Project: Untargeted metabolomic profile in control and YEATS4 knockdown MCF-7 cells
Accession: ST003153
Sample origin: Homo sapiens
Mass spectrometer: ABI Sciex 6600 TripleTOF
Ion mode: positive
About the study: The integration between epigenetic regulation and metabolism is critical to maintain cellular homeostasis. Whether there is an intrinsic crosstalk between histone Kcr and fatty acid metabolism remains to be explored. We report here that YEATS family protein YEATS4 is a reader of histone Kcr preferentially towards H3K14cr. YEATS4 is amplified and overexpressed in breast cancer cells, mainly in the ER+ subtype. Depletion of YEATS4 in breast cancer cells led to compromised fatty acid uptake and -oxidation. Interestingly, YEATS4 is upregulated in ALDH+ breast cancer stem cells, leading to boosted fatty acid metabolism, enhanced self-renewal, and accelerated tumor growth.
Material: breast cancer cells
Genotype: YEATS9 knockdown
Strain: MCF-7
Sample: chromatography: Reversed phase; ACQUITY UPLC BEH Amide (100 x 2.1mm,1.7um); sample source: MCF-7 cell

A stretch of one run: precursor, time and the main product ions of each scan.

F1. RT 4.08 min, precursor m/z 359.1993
  Ion m/z       I %
-------------------
  60.0566        13
  86.0976        26
  95.9793        13
  98.9804        13
 124.0499         7
 130.0612         7
 132.0966         7
 134.0078         7
 140.0417        13
 141.9122         7
 143.1185         7
 152.0570         7
 153.0256        33
 154.0321        13
 170.0566        78
 171.0587        13
 182.0089         7
 183.1445         7
 187.0564         7
 188.0727        13
 195.8433         7
 211.1716        13
 222.0840        13
 228.0824         7
 228.9918         7
 239.1027         7
 240.2472         7
 240.9971        13
 256.9839        13
 257.9762        26
 264.0862        13
 283.1433        20
 284.1327        13
 301.1571       100
 302.1701        20
 319.1737        13

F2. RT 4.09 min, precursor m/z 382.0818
  Ion m/z       I %
-------------------
  43.0674         4
  86.0976         4
  98.9776        11
  99.1007         4
 108.9716         4
 110.0776         7
 170.0511         7
 190.0088        26
 204.0240         4
 206.0464         4
 208.0241         7
 223.1660         7
 230.0329         4
 231.0593         4
 242.2379         3
 243.0085         4
 250.0296       100
 253.1124         4
 256.0611         4
 261.8028         4
 263.1233         3
 265.2889         4
 268.0566         4
 271.8736         3
 272.0729         3
 280.9789         4
 301.1668         7
 304.1619         4
 319.1285         4
 322.1812         4
 323.1430         4
 324.1391         4
 330.1022         4
 341.1419        14
 359.1383         7
 364.0636         4

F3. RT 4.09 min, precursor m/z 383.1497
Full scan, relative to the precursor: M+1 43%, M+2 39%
  Ion m/z       I %
-------------------
  41.0514         9
  83.0527         9
  86.1002        28
  93.9973         9
 132.1046        28
 143.0765         9
 147.0542         9
 150.0827         9
 153.0221         9
 167.0860         9
 170.0566        18
 187.0468         9
 190.0127        28
 191.0428         9
 192.0191         9
 195.8315         9
 200.0349         9
 205.0290         9
 210.0560         9
 214.9667         9
 233.0782         9
 235.0239         9
 240.0337         9
 250.0362        54
 251.0350        53
 252.0470        28
 254.0702         9
 257.8701         9
 266.9625         9
 270.0576       100
 276.8972         9
 288.0739         9
 301.1546        46
 323.1329        73
 341.1626        18
 342.1393        18

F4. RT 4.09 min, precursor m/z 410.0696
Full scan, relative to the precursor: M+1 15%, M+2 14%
  Ion m/z       I %
-------------------
  74.9327         6
  86.1002         6
 127.1035        14
 132.1046         6
 138.8882         2
 149.0291         2
 153.0586         2
 159.0414         4
 174.0401        23
 176.0407         2
 182.7871         2
 186.0142         2
 189.0105         2
 198.9611         2
 199.1118         2
 204.0421        10
 209.9990         2
 213.9747         4
 214.9626        16
 218.1973         2
 230.0798         4
 232.9623         2
 234.0468         4
 234.8689         2
 235.0950         2
 237.9936         8
 243.0479         2
 252.0581         6
 261.3300         2
 270.0622         2
 279.0013         2
 324.1290         4
 328.0499       100
 346.0707         6
 351.0954         4
 369.1169         8

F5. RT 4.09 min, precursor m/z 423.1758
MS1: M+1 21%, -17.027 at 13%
  Ion m/z       I %
-------------------
  74.0957         3
  92.9823         5
  96.0839         5
 127.1083         5
 128.9991         3
 140.0716        72
 141.1081         3
 148.8319         3
 152.0692         3
 166.0848         3
 174.0512         5
 187.0276         3
 190.0166         5
 191.9646         3
 192.8360         3
 196.9087         3
 204.0421         8
 210.0601         5
 221.9479         3
 234.0339         3
 234.9981         3
 243.0545         5
 244.2632         3
 250.0385       100
 252.0536         3
 255.0725         3
 261.9915         3
 262.1349         3
 263.0800         5
 268.0474         5
 270.9637         3
 286.1094         3
 328.0448        11
 337.1329         8
 346.1282         5
 382.0756         5

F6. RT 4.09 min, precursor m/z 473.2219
  Ion m/z       I %
-------------------
  85.9034        10
 132.1095        10
 137.0509        20
 138.1389        20
 140.0766        10
 158.0504        10
 170.9007        20
 175.0111        10
 190.0204        10
 190.9476        10
 220.0113        10
 222.0149        10
 236.2515        10
 250.0318        39
 252.0447        10
 252.1719        10
 256.9637        10
 274.8408        10
 280.0139        10
 282.0330        10
 290.7157        10
 293.0832        20
 302.1530        10
 312.1029        10
 321.1402        10
 327.0605        10
 337.1200        10
 341.0510        10
 342.0432        10
 342.1472        20
 346.1282        10
 359.0904        10
 360.1164        10
 372.1743        10
 383.1312        10
 473.2227       100

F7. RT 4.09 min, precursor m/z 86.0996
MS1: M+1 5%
  Ion m/z       I %
-------------------
  40.0100         3
  41.0397       100
  42.0397         3
  43.0563        27
  44.0505        63
  44.9439         3
  50.9942         3
  53.0160         7
  54.0040         3
  56.0524         7
  57.0533         3
  60.0839         3
  60.9421         3
  65.8855         3
  69.0692         3
  70.0644         3
  71.0785         3
  73.9192         3
  76.0329         3
  80.8783         3
  84.0870         3
  86.1015         3

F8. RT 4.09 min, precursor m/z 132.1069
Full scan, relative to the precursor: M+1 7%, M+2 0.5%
  Ion m/z       I %
-------------------
  41.0406        31
  43.0554        62
  44.0505       100
  69.0715         2
  86.0989        27

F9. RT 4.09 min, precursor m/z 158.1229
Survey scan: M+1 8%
  Ion m/z       I %
-------------------
  41.0388         9
  43.0545        14
  44.0524        14
  46.0645         3
  55.0552         6
  56.0524         6
  56.9694         6
  57.9410         3
  58.0651        29
  59.8945         3
  66.0316         3
  67.0588         6
  68.0510         3
  69.0727         6
  70.0691         6
  71.0738         6
  71.9199         3
  72.0820         9
  73.0073         3
  74.0606         6
  74.9388         3
  77.0423         6
  82.0644         6
  84.0831         9
  86.0989        44
  94.0818         3
  95.0535         6
  98.0960        20
  98.9777        19
  99.9841         3
 102.0605         9
 103.0668         3
 112.1174        12
 113.0493         3
 130.0692        12
 158.1247       100

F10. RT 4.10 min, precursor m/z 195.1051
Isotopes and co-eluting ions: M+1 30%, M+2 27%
  Ion m/z       I %
-------------------
  40.9866        33
  45.0344        33
  62.0707        33
  67.0105        33
  68.0800        33
  82.0122        33
  82.9951        33
  85.0148        67
  86.1002        33
  94.0164        33
  95.0398        33
  96.8805        33
  98.0835        33
  98.9777        33
 112.9941        33
 116.9587        33
 123.0049        33
 124.0656        33
 127.9224        29
 131.9384        29
 132.0611        29
 133.0319        33
 134.1266        29
 135.0543        29
 135.9050        29
 136.0983        33
 136.9884        29
 138.0415        29
 142.9303        29
 144.9519        29
 147.0729        33
 148.9503        29
 155.9567        29
 158.1212       100
 159.2045        33
 180.1424        33

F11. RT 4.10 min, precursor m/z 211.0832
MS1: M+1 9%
  Ion m/z       I %
-------------------
  55.9809         3
  56.9673       100
  65.9448         3
  66.9840         3
  70.0667         7
  71.9675         3
  81.0351         7
  81.9995         3
  82.9810         7
  83.9800         7
  84.9643         3
  86.0989         3
  93.9851         3
  96.8680         3
  96.9842         3
  98.9763         3
 100.9942        14
 105.9994         7
 108.0172        14
 109.0156         3
 111.0174         7
 112.9298         3
 122.0327        10
 124.0468        10
 125.0270         7
 128.9880         7
 138.9942         3
 140.0467         7
 140.9178         3
 152.0432         7
 154.0670         3
 155.0279         3
 156.9182         3
 158.0788         3
 164.1003         3
 170.0548         7

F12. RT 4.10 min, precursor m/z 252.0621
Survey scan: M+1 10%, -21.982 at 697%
  Ion m/z       I %
-------------------
  40.9713         5
  56.9663       100
  65.9688         2
  66.9863         2
  68.9630         2
  71.9532         7
  72.9605         5
  81.0086         2
  81.9995         7
  82.9836         5
  83.9800        10
  84.9604         7
  96.9967        14
 100.9970         5
 106.0008         7
 108.0157        23
 111.0115         5
 112.9806         2
 113.9867         2
 115.0093         5
 122.0312        16
 123.0143         2
 124.0468        58
 125.0333         5
 126.0284         2
 128.9896         7
 138.0977         7
 138.9975         5
 140.0400        37
 142.0646        10
 152.0415        20
 155.1242         7
 161.0755         5
 170.0548        79
 179.0970         5
 188.0650         7

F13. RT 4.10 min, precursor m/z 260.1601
  Ion m/z       I %
-------------------
  56.9641         3
  85.0290        24
  86.1028         3
  98.9763       100
 124.0468         3
 144.1071         3
 170.0529         4

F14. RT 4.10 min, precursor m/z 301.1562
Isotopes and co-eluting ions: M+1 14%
  Ion m/z       I %
-------------------
  46.9953         2
  55.0021         2
  56.9652        24
  70.0726         2
  71.9509         5
  72.9617         5
  83.9800         5
  86.0989        14
  98.9791        12
 108.0186         2
 110.9804         5
 122.0296         5
 124.0468        17
 125.0333         2
 128.9928         5
 132.1095         5
 137.0378         2
 140.0467        12
 140.9212         5
 142.0613         9
 142.9337         2
 151.0070         2
 152.0432        12
 153.0239        31
 154.0670         5
 170.0511       100
 171.0459         5
 179.0519         2
 188.0669        17
 199.9833         5
 200.8149         2
 214.0837         5
 256.0184         5
 283.1363         7
 284.1327         7
 301.1572         9

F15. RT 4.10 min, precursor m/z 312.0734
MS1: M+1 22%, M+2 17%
  Ion m/z       I %
-------------------
  54.9854         3
  56.9673        12
  72.9593        12
  84.9617         3
  86.1002         3
  89.0381         3
  98.9805         9
 109.1052         3
 110.9863         3
 124.0483        12
 133.0854         3
 138.9594         6
 140.0434         9
 142.0563         6
 148.9983         3
 152.0415         6
 153.0291         9
 156.9710         6
 157.9675         3
 170.0548       100
 172.0380         3
 179.0782         3
 180.0669         3
 180.9657         3
 182.9867         9
 188.0708        14
 190.0399         6
 198.0008         3
 198.9829        30
 209.9603         3
 211.0818         9
 216.9846         3
 226.0093         3
 230.0777         6
 233.9265         3
 301.1572         6

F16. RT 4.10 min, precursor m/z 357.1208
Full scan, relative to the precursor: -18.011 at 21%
  Ion m/z       I %
-------------------
  53.0089        19
  65.0701        19
  67.9212        19
  74.0727        93
  98.9791        37
 136.0606        37
 140.1548        19
 152.0623        56
 154.9282        19
 170.9283        37
 181.0054        19
 185.0533        19
 187.9744        19
 198.9591        37
 202.9575        19
 207.0402        19
 210.0500        37
 212.9686        19
 214.9585        56
 226.0178        56
 228.0528        37
 231.0316        19
 236.0701        19
 237.9763        19
 244.0261        19
 254.0120        19
 256.0274        37
 256.9615        19
 257.9717        37
 265.0990        37
 266.0449        19
 268.0866        19
 310.0852        37
 337.1175        37
 339.0944        37
 357.1225       100

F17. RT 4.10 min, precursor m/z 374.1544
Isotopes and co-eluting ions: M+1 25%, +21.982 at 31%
  Ion m/z       I %
-------------------
  66.0156         6
  69.9080         6
  86.0976         7
  89.1071         7
  97.8692         7
 137.0657         7
 151.9999         7
 156.0199         7
 182.0260         7
 184.0166         7
 186.0353         7
 188.9932         7
 197.0508         7
 199.0702        15
 200.0549         7
 213.0445         7
 218.9516        15
 226.1234         7
 228.9961         7
 243.0523       100
 261.0689        15
 268.0199         7
 271.0031         7
 289.0289         7
 289.9495         6
 291.8167         6
 292.0520         6
 309.7487         7
 314.0774        15
 315.0695         7
 327.0809         7
 328.9491         7
 332.0841         7
 333.0375         7
 354.1118        15
 357.1251         7

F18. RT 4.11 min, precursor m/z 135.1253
  Ion m/z       I %
-------------------
  40.0278         4
  41.0388         4
  42.0470        11
  43.0526        15
  44.0524        73
  45.0580        59
  45.9044         3
  46.0750       100
  51.0274         3
  51.9318         4
  53.9874         4
  55.0448         3
  56.0177         3
  57.0586         3
  58.0694         3
  62.0740         3
  64.0684         3
  67.0335         3
  71.0892         4
  72.0892         4
  76.0856         7
  76.9461         3
  77.9231         3
  80.0312         3
  80.9352         4
  81.9677         3
  84.9746         3
  85.9907         3
  88.0134         3
  89.1190        80
  89.9808         3
  91.0773         3
  91.9040         3
  93.0162         3
  96.0137         3
  98.0988         3

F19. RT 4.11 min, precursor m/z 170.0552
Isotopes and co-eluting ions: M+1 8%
  Ion m/z       I %
-------------------
  54.9875         9
  56.9652       100
  59.0588         9
  68.0498         9
  70.0703        17
  71.0619         9
  79.0423         9
  83.0617        34
  85.0822         9
  87.0496         9
  92.0482         9
  93.0622        17
  94.9125         9
  95.0289         9
  96.0853        17
  97.9902         9
 108.0128        17
 111.0915         9
 113.0673         7
 115.0620        26
 116.0470         7
 116.8751         7
 117.0636         7
 122.0265         9
 124.0906        17
 125.9574         7
 127.0782         9
 127.8747         7
 128.0925         7
 129.0088         7
 130.0644         9
 133.0789         7
 135.0592         7
 142.0697         9
 152.0692         9
 158.1247        43

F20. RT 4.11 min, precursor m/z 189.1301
  Ion m/z       I %
-------------------
  41.0415         5
  44.0496        18
  55.0573         3
  57.0639         3
  58.0651         3
  69.0727        40
  72.0868         3
  74.0666         3
  79.9495         3
  82.0326         3
  84.0831         5
  86.0989       100
  86.8700         3
  91.0599         5
  92.0604         5
  98.9791        10
 106.9666         8
 111.0663         3
 116.0591         5
 117.0636         3
 118.0693        13
 119.0732        27
 124.8605         2
 128.0607         2
 130.9458         2
 131.0697         2
 134.1510         2
 135.0315         2
 138.0118         2
 143.0799         8
 144.0835         8
 145.0890        10
 146.0589         3
 147.0644         5
 156.0638         3
 171.0771         5

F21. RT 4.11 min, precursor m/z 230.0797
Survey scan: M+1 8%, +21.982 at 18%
  Ion m/z       I %
-------------------
  54.9864         6
  56.9652        11
  71.9556         4
  98.9777       100
 108.0143         6
 122.0327         3
 124.0468         7
 153.0274        10
 170.0529         6

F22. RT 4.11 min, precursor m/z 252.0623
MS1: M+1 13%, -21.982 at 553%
  Ion m/z       I %
-------------------
  42.0233         3
  56.9652       100
  65.9665         3
  67.1002         3
  67.9826         6
  68.9641         3
  71.9532         6
  72.9629        14
  81.0010         3
  81.9969         6
  83.9749        18
  84.9617         8
  97.0008         6
  98.9791        20
 100.1134         3
 100.9914        11
 105.9994         3
 108.0157        20
 111.0144         6
 113.9897         6
 121.1030         3
 122.0343        14
 124.0452        98
 125.0286         8
 127.0022         3
 128.9896        14
 138.1026         3
 140.0400        53
 142.0613        14
 152.0432        18
 153.0256         6
 155.0279         6
 166.1283         6
 170.0529        86
 175.1152         6
 188.0708         8

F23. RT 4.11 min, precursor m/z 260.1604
  Ion m/z       I %
-------------------
  56.9663         3
  85.0290        32
  98.9777       100
 144.1071         3
 170.0584         2

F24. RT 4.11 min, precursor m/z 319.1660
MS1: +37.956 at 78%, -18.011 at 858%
  Ion m/z       I %
-------------------
  79.0298        14
  81.0642        14
  81.9587        14
  85.0290        14
  86.1002        42
  92.0630        14
  98.9791       100
 100.9843        14
 116.9876        14
 120.0875        14
 132.1047        14
 139.0754        14
 140.0084        14
 142.0228        14
 148.0152        14
 150.0035        14
 152.0571        14
 153.0291        14
 154.0792        28
 157.0697        14
 170.0529        56
 171.0973        14
 177.0435        14
 188.0650        28
 197.0468        14
 206.0606        14
 214.9626        28
 217.9877        14
 231.9917        14
 239.0224        14
 240.9339        14
 255.1399        14
 256.9772        28
 261.1506        14
 273.1682        28
 301.1425        28

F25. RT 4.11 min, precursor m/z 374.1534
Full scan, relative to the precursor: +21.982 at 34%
  Ion m/z       I %
-------------------
  41.9796         8
  42.9752         8
  51.9967         8
  76.0733         8
  87.0509         8
  98.9791         8
 152.0640        15
 155.0979         8
 156.0129        15
 156.8601         8
 160.0124         8
 160.8829         8
 170.0328        15
 176.0687         8
 184.0128         8
 192.0231         8
 195.0319         8
 197.0488        15
 198.9790         8
 200.9464         8
 204.0381         8
 214.1166         8
 224.1750        15
 225.8995         8
 226.1129        15
 228.9663         8
 243.0501       100
 244.0393         8
 244.1996         8
 261.0598        15
 264.0109         8
 272.0614         8
 283.2782        15
 315.0844        15
 349.6933        15
 354.1171        23

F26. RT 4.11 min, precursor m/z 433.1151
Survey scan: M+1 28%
  Ion m/z       I %
-------------------
 128.0146         7
 152.0658         7
 169.1378         7
 172.9443         7
 174.0030         7
 204.0723         7
 225.9819         7
 229.9754         7
 243.0633         7
 244.0327        21
 256.9705         7
 259.9914         7
 274.9853         7
 280.0422         7
 286.0406        21
 295.0353         7
 298.9929         7
 300.9792         7
 302.0285         7
 302.1701         7
 304.0443         7
 313.0720         7
 317.9397         7
 320.0255        14
 322.1409         7
 327.7726         7
 330.0895         7
 330.9480         7
 332.0354        14
 332.3531         7
 341.0589         7
 342.0641         7
 346.1021         7
 354.1144         7
 356.0954         7
 433.1107       100

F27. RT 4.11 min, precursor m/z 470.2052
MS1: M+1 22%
  Ion m/z       I %
-------------------
  50.9742        14
 132.1079        14
 137.0444        14
 152.0605        14
 157.0256        14
 170.0200        14
 183.1540        14
 189.2135        14
 197.0291        14
 211.1615        14
 214.2503        14
 249.0617        14
 252.0649        14
 256.9682        43
 274.1540        14
 296.9430        14
 297.9537        14
 301.1620        14
 312.0756        14
 314.9722        14
 320.2317        14
 328.0525       100
 338.1039        14
 339.1332        14
 342.0901        12
 342.6517        14
 346.0786        29
 346.4290        14
 357.2234        43
 369.0333        14
 382.0757        14
 410.0684        29
 429.1422        43
 433.1224        29
 452.0703        14
 452.2914        14

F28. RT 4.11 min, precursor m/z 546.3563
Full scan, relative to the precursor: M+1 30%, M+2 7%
  Ion m/z       I %
-------------------
  84.0831        12
  86.0989        25
 101.1129         2
 129.1046        83
 146.0691         2
 147.1156         4
 174.0605         2
 197.1751         2
 242.1986        29
 243.1816         5
 259.1604         2
 260.2067        42
 270.1962         2
 287.1469         8
 373.2976        14
 397.2526         2
 415.2614         2
 433.2657         6
 470.2102         3
 486.0511         2
 510.3409         3
 528.3395         5
 529.3220         2
 546.3510       100

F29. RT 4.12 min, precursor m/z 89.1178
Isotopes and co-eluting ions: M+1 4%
  Ion m/z       I %
-------------------
  42.0451         7
  43.0304       100
  44.0561         8
  45.0570        16
  47.9792         7
  48.9723         7
  53.0395         7
  64.9272         7
  71.9257         7
  72.0819        16
  75.9739         7
  81.9421         7
  85.9997         7

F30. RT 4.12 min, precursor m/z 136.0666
  Ion m/z       I %
-------------------
  40.0215         4
  41.0379         3
  43.0525         4
  44.0570         4
  45.0457         4
  46.0606        11
  47.0743         7
  53.0129         4
  54.0008         4
  57.0171         3
  58.0693         7
  59.0739         7
  61.9566         3
  65.0179         7
  67.0345         7
  68.9500         3
  72.0760         3
  72.8896         3
  74.0617         3
  77.0372         3
  78.0483         3
  79.0460         3
  81.0565         3
  84.0314         4
  85.8824         3
  90.1194         7
  91.0557        15
  92.0278        18
  94.0449         7
  96.0879         3
  96.9121         3
 101.8532         3
 103.0295         3
 109.0140        11
 118.0645         4
 119.0362       100

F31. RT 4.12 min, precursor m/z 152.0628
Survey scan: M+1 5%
  Ion m/z       I %
-------------------
  43.0313         6
  55.0332         3
  68.0150         3
  79.0572         3
  80.0273         4
  82.0464         4
  93.0404         3
 107.0377         6
 109.0536         3
 110.0362        38
 134.0613         3
 135.0329       100
 152.0603        13

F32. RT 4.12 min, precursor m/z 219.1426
  Ion m/z       I %
-------------------
  41.0388         3
  43.0590         3
  44.0495         3
  55.0551        20
  60.0467         6
  72.0843       100
  74.0629         8
  84.0469         3
  86.0988        32
  95.0260         3
  98.9775        60
  99.9811         6
 100.9009         3
 102.0532         6
 110.0391         3
 120.0657         6
 130.1636         2
 131.0630         6
 131.8639         2
 132.0318         3
 134.1020         2
 135.0345         8
 136.9240         3
 138.0710         2
 139.9500         2
 141.8250         2
 144.1541         2
 145.0786         3
 146.0841         6
 147.0676         3
 148.0646         2
 153.9360         2
 154.1871         2
 155.0609         2
 159.9286         3
 214.2150         3

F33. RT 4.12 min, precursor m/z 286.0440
  Ion m/z       I %
-------------------
  56.9672         8
  67.9813        26
  82.0006         8
  98.9761        29
 108.0155         8
 112.9222         8
 118.9902         4
 124.0450         4
 135.0166         4
 136.0358         4
 137.0293         4
 140.9260         4
 145.0024         4
 147.0148        17
 148.9860         4
 152.0620       100
 153.0619        17
 154.0685        21
 154.9349        13
 156.9461         4
 160.0495        13
 160.9932         4
 165.9849         4
 170.0545        13
 172.0137         4
 172.9495        13
 173.0937         4
 174.0287         8
 176.0479        13
 184.0163         8
 184.9478         8
 186.0350         8
 190.0221         8
 198.9628        13
 204.0378        42
 268.0217         8

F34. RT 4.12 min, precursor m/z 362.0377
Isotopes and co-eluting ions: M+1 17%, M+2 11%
  Ion m/z       I %
-------------------
  98.9803        31
 102.9710        10
 110.0642        10
 130.9392        10
 147.0863        10
 152.0586        21
 153.0167        10
 170.0490        21
 171.0548        10
 172.9458        31
 176.0703        10
 192.0773        21
 193.9614        10
 196.9538        21
 198.9568        10
 211.9502        10
 212.0668        10
 213.0954        10
 214.9602       100
 216.1467        10
 231.0312        10
 240.8964        10
 242.8351        10
 242.9511        10
 245.0960        10
 250.9679        10
 253.0024        10
 256.7245        10
 256.8394        10
 260.9731        21
 269.9717        31
 270.9771        75
 285.1233        21
 301.1542        21
 302.1574        31
 321.1624        21

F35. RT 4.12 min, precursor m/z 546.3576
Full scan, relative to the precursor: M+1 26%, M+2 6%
  Ion m/z       I %
-------------------
  84.0817         6
  86.0975        38
 129.1043        88
 147.1153         2
 174.0639         2
 197.1708         2
 242.1960        22
 243.1856         4
 260.2063        46
 287.1512         8
 373.2943        12
 415.2579         3
 433.2592         5
 510.3432         2
 528.3419         4
 546.3534       100

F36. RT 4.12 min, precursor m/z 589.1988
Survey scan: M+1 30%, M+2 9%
  Ion m/z       I %
-------------------
  86.0962         6
  99.1188         3
 129.1043        17
 174.0417        10
 197.1669         3
 225.1710         3
 242.1982         9
 260.2040        10
 306.0910       100
 373.2997         5
 433.2504         3
 510.3496         3
 528.3612         3
 546.3468        42

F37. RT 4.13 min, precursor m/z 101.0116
  Ion m/z       I %
-------------------
  40.9119        43
  42.0369       100
  42.9539        43
  44.0169        50
  46.9991        43
  47.8974        43
  50.0204        43
  53.0129        43
  54.0390        43
  55.0520        43
  56.0481        43
  58.0286        43
  58.9637        43
  59.9477        43
  60.0478        43
  63.0722        50
  64.0346        43
  64.8853        43
  65.0133        43
  65.9687        50
  66.9333        43
  71.9555        43
  73.9420        50
  77.8944        43
  79.9657        43
  80.0764        43
  83.0705        50
  85.1106        43
  90.0513        43
  94.1158        43
  97.0630        43
  98.8922        43

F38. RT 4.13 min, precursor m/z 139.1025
  Ion m/z       I %
-------------------
  54.0359        18
  56.9662        24
  81.0476       100
 110.0730         3
 139.1017         3

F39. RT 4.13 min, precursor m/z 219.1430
  Ion m/z       I %
-------------------
  42.0341         5
  44.0495         2
  54.0390         2
  55.0541        16
  56.0502        10
  56.9694         2
  60.0446        30
  69.0738         2
  72.0819       100
  74.0629         7
  81.0426         5
  83.0513         2
  85.0289         5
  86.0988        42
  98.9789        55
  99.9137         2
 102.9710         2
 112.9207         2
 116.1543         2
 119.0714         5
 120.0688        10
 128.1114         5
 131.0614         5
 132.1077         7
 145.0041         2
 146.0807         7
 147.0676         2
 148.1792         2
 148.9346         2
 150.0394         2
 156.0548         2
 157.0483         2
 157.9407         2
 159.9961         2
 173.1344         2
 202.1232         2

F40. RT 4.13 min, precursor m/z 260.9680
  Ion m/z       I %
-------------------
  49.9121        12
  52.0270        12
  54.9926        12
  56.9662        36
  60.0849        12
  71.9531        24
  72.0879        12
  82.9924        12
  84.0482        12
  85.0328        24
  86.1001        24
  87.1006        12
  98.9775       100
  99.9825        24
 102.9724        48
 107.9936        12
 126.0913        12
 141.0361        12
 147.0079        12
 153.0914        12
 155.0732        12
 157.0535        12
 158.0202        12
 158.9331        12
 168.7887        12
 174.0658        10
 174.8212        10
 175.0722        10
 176.0647        12
 205.0085        12
 209.2458        12
 211.0509        12
 216.0557        12
 218.9491        24
 226.0850        12
 239.1676        12
